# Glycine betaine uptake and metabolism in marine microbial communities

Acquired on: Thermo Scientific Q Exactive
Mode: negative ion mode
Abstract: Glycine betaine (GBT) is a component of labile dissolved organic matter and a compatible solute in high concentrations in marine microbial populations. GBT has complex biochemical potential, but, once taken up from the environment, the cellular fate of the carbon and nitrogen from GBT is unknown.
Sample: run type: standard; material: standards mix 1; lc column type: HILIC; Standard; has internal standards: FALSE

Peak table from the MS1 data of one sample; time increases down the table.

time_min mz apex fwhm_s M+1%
1.18 133.0509 4.6e5 6 -
1.18 130.0400 4.1e5 9 -
1.18 61.0267 2.9e5 15 -
1.18 149.0459 1.4e5 6 -
1.21 325.1844 1.7e5 38 -
1.23 60.9791 2.4e5 76 -
1.23 162.9592 1.6e5 50 -
1.23 80.0105 1.4e5 30 -
1.24 61.0174 7.2e5 6 -
1.24 281.2489 8.9e4 14 -
1.26 195.9053 1.2e5 14 -
1.28 60.9566 3.1e5 40 -
1.28 60.9791 2.6e5 68 -
1.32 214.0795 3.6e5 6 -
1.32 213.0735 3.0e5 7 -
1.34 280.2648 9.6e4 24 -
1.36 120.0556 8.6e5 11 -
1.36 65.0133 8.3e5 4 -
1.36 133.0509 7.5e5 11 -
1.36 130.0400 7.4e5 6 -
1.36 159.0668 6.9e5 7 -
1.36 105.0446 6.9e5 8 -
1.36 163.0617 6.9e5 5 -
1.36 121.0508 6.8e5 14 -
1.36 131.0353 6.5e5 8 -
1.36 157.0511 6.2e5 8 -
1.36 148.0507 6.1e5 9 -
1.36 171.0668 5.9e5 15 -
1.36 150.0663 5.4e5 5 -
1.36 147.0667 5.2e5 13 -
1.36 134.0350 5.0e5 5 -
1.36 122.0348 4.5e5 4 -
1.36 177.0774 3.9e5 12 -
1.36 162.0665 3.7e5 11 -
1.36 66.0085 3.7e5 11 -
1.36 144.0558 3.5e5 8 -
1.36 198.0781 3.3e5 6 -
1.36 172.0622 3.3e5 6 -
1.36 96.0556 3.1e5 10 -
1.36 135.0666 2.9e5 10 -
1.36 161.0825 2.7e5 4 -
1.36 200.0936 2.4e5 9 -
1.36 146.0714 2.3e5 14 -
1.36 187.0618 2.0e5 10 -
1.36 149.0459 1.7e5 9 -
1.36 185.0823 1.6e5 19 -
1.36 216.0887 1.5e5 7 -
1.36 119.0240 1.3e5 7 -
1.37 118.0400 4.2e5 7 -
1.37 61.0269 3.1e5 27 -
1.37 90.0086 2.1e5 4 -
1.37 115.0390 1.4e5 24 -
1.37 93.0082 1.3e5 8 -
1.39 128.0342 1.0e5 32 -
1.41 61.0173 6.0e5 8 -
1.41 146.0350 1.6e5 11 -
1.41 107.0371 1.4e5 8 -
1.42 60.8695 6.3e5 7 -
1.42 96.0080 1.3e5 11 -
1.42 169.0976 7.4e4 11 -
1.44 186.0780 4.7e5 11 -
1.44 175.0619 3.5e5 17 -
1.44 88.0028 1.6e5 25 -
1.44 165.0774 1.5e5 9 -
1.44 125.0345 1.2e5 9 -
1.44 562.8749 9.8e4 6 -
1.46 60.9673 4.0e5 4 -
1.46 65.9972 1.7e5 11 -
1.46 92.0494 1.6e5 18 -
1.46 138.0187 1.3e5 17 -
1.46 87.0188 1.0e5 11 -
1.46 239.1127 1.0e5 8 -
1.46 336.3274 8.9e4 6 -
1.47 325.1844 1.5e5 40 -
1.49 227.9222 1.9e5 16 -
1.49 560.8761 1.9e5 16 -
1.49 108.0556 1.6e5 11 -
1.50 214.0800 2.1e5 20 -
1.50 146.9651 1.8e5 8 -
1.52 188.9388 1.2e5 24 -
1.52 283.6371 8.8e4 17 -
1.54 228.9318 1.5e5 47 -
1.57 60.8695 6.0e5 13 -
1.60 88.0028 1.7e5 88 -
1.60 122.9665 1.3e5 20 -
1.62 227.9183 2.0e5 20 -
1.63 107.0237 1.3e5 5 -
1.65 61.0174 7.3e5 9 -
1.65 317.1396 2.7e5 6 -
1.65 89.0232 1.3e5 9 -
1.67 82.0399 9.4e5 8 -
1.67 92.0242 8.4e5 4 -
1.67 120.0556 8.1e5 4 -
1.67 121.0508 7.8e5 4 -
1.67 130.0401 7.4e5 4 -
1.67 105.0447 6.4e5 4 -
1.67 136.0506 6.4e5 4 -
1.67 163.0618 6.2e5 4 -
1.67 81.0446 6.0e5 8 -
1.67 159.0668 5.4e5 4 -
1.67 118.0400 5.4e5 5 -
1.67 133.0510 5.3e5 5 -
1.67 134.0350 5.3e5 8 -
1.67 148.0507 5.2e5 4 -
1.67 171.0668 5.1e5 7 -
1.67 186.0779 5.1e5 4 -
1.67 131.0353 4.9e5 4 -
1.67 150.0664 4.8e5 4 -
1.67 124.0506 4.6e5 5 -
1.67 147.0667 4.5e5 4 -
1.67 123.0553 4.1e5 10 -
1.67 157.0511 3.7e5 4 -
1.67 111.0553 3.6e5 4 -
1.67 122.0349 3.6e5 4 -
1.67 110.0348 3.5e5 5 -
1.67 123.0666 3.5e5 3 -
1.67 95.0239 3.3e5 5 -
1.67 162.0665 3.3e5 19 -
1.67 177.0775 3.1e5 15 -
1.67 162.0777 3.0e5 5 -
1.67 198.0781 2.8e5 11 -
1.67 189.0775 2.8e5 10 -
1.67 108.0192 2.8e5 3 -
1.67 149.0459 2.5e5 13 -
1.67 173.0824 2.5e5 19 -
1.67 202.0730 2.4e5 12 -
1.67 90.0086 2.2e5 6 -
1.67 67.0290 2.1e5 5 -
1.67 213.0881 1.7e5 15 -
1.67 161.0824 1.7e5 6 -
1.67 216.0888 1.6e5 7 -
1.67 121.0397 1.5e5 14 -
1.67 96.9762 1.2e5 13 -
1.68 138.0663 3.0e5 10 -
1.68 97.0396 1.9e5 28 -
1.68 144.9639 1.8e5 4 -
1.68 134.0714 1.7e5 18 -
1.68 297.1533 1.5e5 14 -
1.70 290.1402 4.9e5 5 -
1.70 251.0959 2.2e5 7 -
1.72 262.1451 6.8e5 6 -
1.73 61.0270 2.5e5 17 -
1.73 311.1690 1.9e5 126 -
1.75 61.0047 3.2e5 22 -
1.75 61.0358 2.6e5 33 -
1.75 447.1354 2.0e5 6 -
1.75 187.0619 1.4e5 13 -
1.75 560.8763 1.4e5 15 -
1.75 157.0116 1.3e5 9 -
1.75 94.0286 1.1e5 9 -
1.77 323.0634 2.1e5 5 -
1.78 413.0771 6.5e5 7 -
1.78 247.1704 4.2e5 7 -
1.78 227.2015 2.1e5 11 -
1.78 229.1445 9.8e4 13 -
1.80 118.9915 4.5e5 6 -
1.80 215.1649 1.6e5 7 -
1.81 221.1545 1.7e5 6 -
1.81 96.0079 9.4e4 12 -
1.83 236.1054 1.8e5 5 -
1.83 123.0666 1.5e5 7 -
1.83 80.0105 1.3e5 30 -
1.83 336.3276 1.3e5 12 -
1.83 125.0345 1.3e5 10 -
1.83 108.0192 1.2e5 7 -
1.83 333.2078 9.8e4 9 -
1.85 199.1699 9.6e5 10 -
1.85 201.1492 1.6e5 7 -
1.86 145.0510 7.0e5 5 -
1.86 121.0509 5.2e5 6 -
1.86 82.0286 5.0e5 12 -
1.86 187.1334 4.4e5 5 -
1.86 131.0353 4.3e5 10 -
1.86 186.0780 3.7e5 9 -
1.86 157.0511 3.7e5 11 -
1.86 147.0667 3.6e5 5 -
1.86 185.1541 3.3e5 8 -
1.86 135.0666 2.4e5 16 -
1.86 66.0085 2.1e5 7 -
1.86 401.0878 1.3e5 4 -
1.88 82.0398 9.0e5 9 -
1.88 65.0133 7.3e5 10 -
1.88 138.0663 2.8e5 5 -
1.88 111.0189 1.2e5 11 -
1.88 136.8907 1.0e5 8 -
1.89 209.1544 1.2e5 7 -
1.91 60.8695 7.0e5 7 -
1.91 253.1447 3.3e5 9 -
1.93 173.1176 8.0e5 7 -
1.93 89.0232 1.4e5 10 -
1.94 226.0541 3.2e5 53 -
1.96 239.0597 1.1e5 7 -
1.98 211.1336 2.6e5 8 -
1.98 172.1417 2.2e5 11 -
1.98 239.1401 1.7e5 37 -
1.98 115.0389 1.3e5 9 -
1.98 155.1070 1.3e5 12 -
1.99 177.0914 1.1e5 4 -
2.01 159.1018 4.2e5 6 -
2.01 201.1128 1.2e5 10 -
2.03 158.0074 4.2e5 189 -
2.03 344.0484 1.3e5 6 -
2.04 380.9778 8.4e5 8 27
2.04 563.1121 7.7e5 5 29
2.04 157.0150 6.1e5 175 -
2.04 61.0174 5.7e5 6 -
2.04 303.0346 3.6e5 11 -
2.04 185.0273 2.0e5 7 -
2.04 72.9919 1.1e5 15 -
2.06 213.9635 5.8e5 9 -
2.06 210.0591 3.5e5 38 -
2.07 407.1051 3.0e5 9 -
2.07 141.0005 2.0e5 26 -
2.09 87.0076 1.4e5 24 -
2.11 165.0402 6.4e5 7 -
2.11 336.3276 1.2e5 11 -
2.12 129.0908 6.6e5 3 -
2.12 173.0826 3.4e5 5 -
2.12 90.0086 2.4e5 10 -
2.12 225.0892 2.3e5 9 -
2.12 160.0508 1.9e5 11 -
2.12 239.1400 1.5e5 6 -
2.12 215.1649 1.4e5 9 -
2.14 395.1051 5.7e5 6 -
2.14 274.1450 2.9e5 10 -
2.15 120.0556 7.0e5 7 -
2.15 148.0507 6.3e5 6 -
2.15 165.9630 6.2e5 8 -
2.15 163.0618 6.1e5 8 -
2.15 121.0509 6.1e5 6 -
2.15 133.0510 6.1e5 8 -
2.15 150.0664 5.7e5 8 -
2.15 131.0354 5.6e5 9 -
2.15 134.0350 5.1e5 9 -
2.15 159.0668 5.0e5 8 -
2.15 123.0553 5.0e5 7 -
2.15 124.0506 4.8e5 8 -
2.15 157.0512 4.8e5 8 -
2.15 110.0348 4.7e5 8 -
2.15 147.0668 4.6e5 8 -
2.15 145.0861 4.6e5 7 -
2.15 186.0780 3.9e5 6 -
2.15 122.0349 3.4e5 22 -
2.15 99.0188 3.1e5 9 -
2.15 162.0665 2.8e5 23 -
2.15 199.0066 2.8e5 7 -
2.15 97.0396 2.4e5 9 -
2.15 157.0115 1.3e5 9 -
2.15 184.0623 1.1e5 8 -
2.17 105.0447 7.8e5 7 -
2.17 82.0286 7.3e5 4 -
2.17 136.0506 7.2e5 5 -
2.17 68.0130 6.8e5 12 -
2.17 81.0446 5.8e5 8 -
2.17 111.0553 5.5e5 9 -
2.17 138.0663 5.1e5 8 -
2.17 177.0775 3.7e5 17 -
2.17 108.0556 3.3e5 9 -
2.17 95.0239 3.0e5 9 -
2.17 227.9098 2.8e5 46 -
2.17 114.0185 2.5e5 17 -
2.17 190.0728 1.7e5 15 -
2.17 201.0224 1.6e5 7 -
2.17 74.0235 1.5e5 36 -
2.17 96.0080 1.3e5 8 -
2.17 187.0972 1.2e5 19 -
2.17 258.1499 1.0e5 7 -
2.19 202.1232 7.9e5 7 -
2.19 180.0329 1.8e5 5 -
2.20 179.0343 2.8e5 7 -
2.20 175.0970 1.8e5 12 -
2.22 165.9783 5.8e5 8 -
2.23 201.1491 2.8e5 8 -
2.23 129.0546 1.8e5 6 -
2.25 193.0500 3.7e5 8 -
2.25 171.0114 2.4e5 6 -
2.25 60.9736 2.0e5 7 -
2.25 560.8762 1.4e5 30 -
2.25 325.1846 1.2e5 8 -
2.26 170.0274 7.8e5 7 -
2.26 130.0400 7.2e5 17 -
2.26 171.0668 5.6e5 4 -
2.26 118.0400 4.8e5 4 -
2.26 242.1762 3.2e5 6 -
2.26 144.0558 2.5e5 10 -
2.26 146.0714 2.1e5 27 -
2.28 68.0130 5.8e5 6 -
2.28 227.2016 1.4e5 8 -
2.28 191.0377 1.3e5 5 -
2.28 96.9762 1.1e5 19 -
2.29 139.0060 3.1e5 7 -
2.29 149.0598 3.0e5 8 -
2.29 96.9589 2.1e5 31 -
2.31 60.9567 3.0e5 71 -
2.31 154.0865 2.7e5 10 -
2.31 61.0265 2.3e5 6 -
2.31 138.0187 1.8e5 35 -
2.32 159.0477 2.2e5 6 -
2.34 145.0510 9.0e5 5 -
2.34 92.0242 7.9e5 9 -
2.34 82.0286 6.8e5 8 -
2.34 123.0553 4.2e5 8 -
2.34 99.0188 3.6e5 8 -
2.34 173.0824 2.3e5 8 -
2.34 205.1593 2.3e5 31 -
2.34 60.9773 2.2e5 32 -
2.34 114.0185 1.9e5 42 -
2.34 199.0972 1.8e5 8 -
2.36 61.0050 2.1e5 11 -
2.36 239.1129 9.0e4 25 -
2.37 170.0815 3.7e5 8 -
2.37 187.1335 2.1e5 8 -
2.37 183.1021 1.7e5 8 -
2.37 336.3276 1.2e5 21 -
2.40 87.0188 1.3e5 10 -
2.44 87.0076 1.7e5 52 -
2.44 78.9176 1.2e5 16 -
2.45 159.1019 1.9e5 13 -
2.45 80.0105 1.5e5 15 -
2.45 80.9156 1.4e5 14 -
2.47 60.9788 3.0e5 52 -
2.47 60.9739 1.7e5 11 -
2.47 325.1855 1.6e5 20 -
2.47 227.2014 1.4e5 9 -
2.47 228.9317 1.3e5 17 -
2.48 157.0862 2.5e5 22 -
2.48 239.1400 1.7e5 22 -
2.48 122.9665 9.9e4 11 -
2.50 425.1155 3.7e5 6 -
2.50 281.1608 2.0e5 6 -
2.51 150.0010 6.1e5 8 -
2.51 188.9388 1.3e5 19 -
2.51 167.0569 9.8e4 12 -
2.53 92.0242 8.5e5 4 -
2.53 145.0510 8.3e5 4 -
2.53 65.0133 8.1e5 4 -
2.53 68.0130 6.8e5 4 -
2.53 136.0506 4.8e5 6 -
2.53 138.0662 3.4e5 8 -
2.53 122.0349 3.1e5 15 -
2.53 74.0235 1.9e5 8 -
2.53 96.0556 1.7e5 15 -
2.53 149.0459 1.7e5 13 -
2.53 162.9592 1.6e5 22 -
2.53 90.0085 1.5e5 8 -
2.53 187.0617 1.0e5 8 -
2.56 162.0777 1.8e5 12 -
2.57 61.0060 1.7e5 27 -
2.57 115.0390 1.4e5 28 -
2.57 89.0232 8.4e4 18 -
2.59 173.1175 5.6e5 7 -
2.61 149.0000 2.9e5 7 -
2.61 214.1444 1.1e5 4 -
2.62 104.0164 5.4e5 5 -
2.62 169.0863 1.5e5 7 -
2.64 270.0809 3.0e5 6 -
2.64 185.0816 1.8e5 4 -
2.65 237.1244 7.7e5 9 -
2.67 513.3295 8.8e5 4 -
2.67 93.0002 7.7e5 5 -
2.67 60.8696 7.1e5 39 -
2.67 93.0177 6.4e5 5 -
2.67 569.2650 6.1e5 5 -
2.67 150.0264 4.4e5 4 -
2.67 487.3060 3.6e5 5 -
2.67 157.0862 3.0e5 4 -
2.67 151.0391 2.2e5 8 -
2.68 110.0600 8.2e5 3 -
2.68 159.1018 8.0e5 4 -
2.68 165.0220 5.7e5 4 -
2.68 221.0309 5.6e5 3 -
2.68 92.0494 5.2e5 6 -
2.68 243.1601 4.4e5 4 -
2.68 117.0546 3.6e5 4 -
2.68 129.0547 3.5e5 6 -
2.68 143.0704 3.1e5 4 -
2.68 145.0861 2.3e5 6 -
2.68 187.0970 1.6e5 5 -
2.70 74.0235 7.1e5 4 -
2.70 288.1568 1.8e5 7 -
2.71 186.1130 3.9e5 4 -
2.71 85.0283 3.1e5 36 -
2.71 166.0478 2.4e5 5 -
2.71 208.0612 1.3e5 18 -
2.73 87.0439 6.1e5 25 -
2.73 229.1443 1.7e5 6 -
2.73 170.0815 9.6e4 6 -
2.74 90.9702 1.2e5 5 -
2.74 222.9697 9.1e4 7 -
2.76 74.9926 1.4e5 15 -
2.76 128.0342 1.2e5 16 -
2.78 137.0347 1.5e5 26 -
2.78 100.0393 1.3e5 5 -
2.79 311.1690 1.3e5 11 -
2.79 146.0238 1.1e5 11 -
2.81 126.9519 3.9e5 21 -
2.81 165.0186 3.6e5 22 -
2.81 133.9907 2.0e5 18 -
2.82 114.9352 7.6e5 70 -
2.82 80.9156 1.1e5 7 -
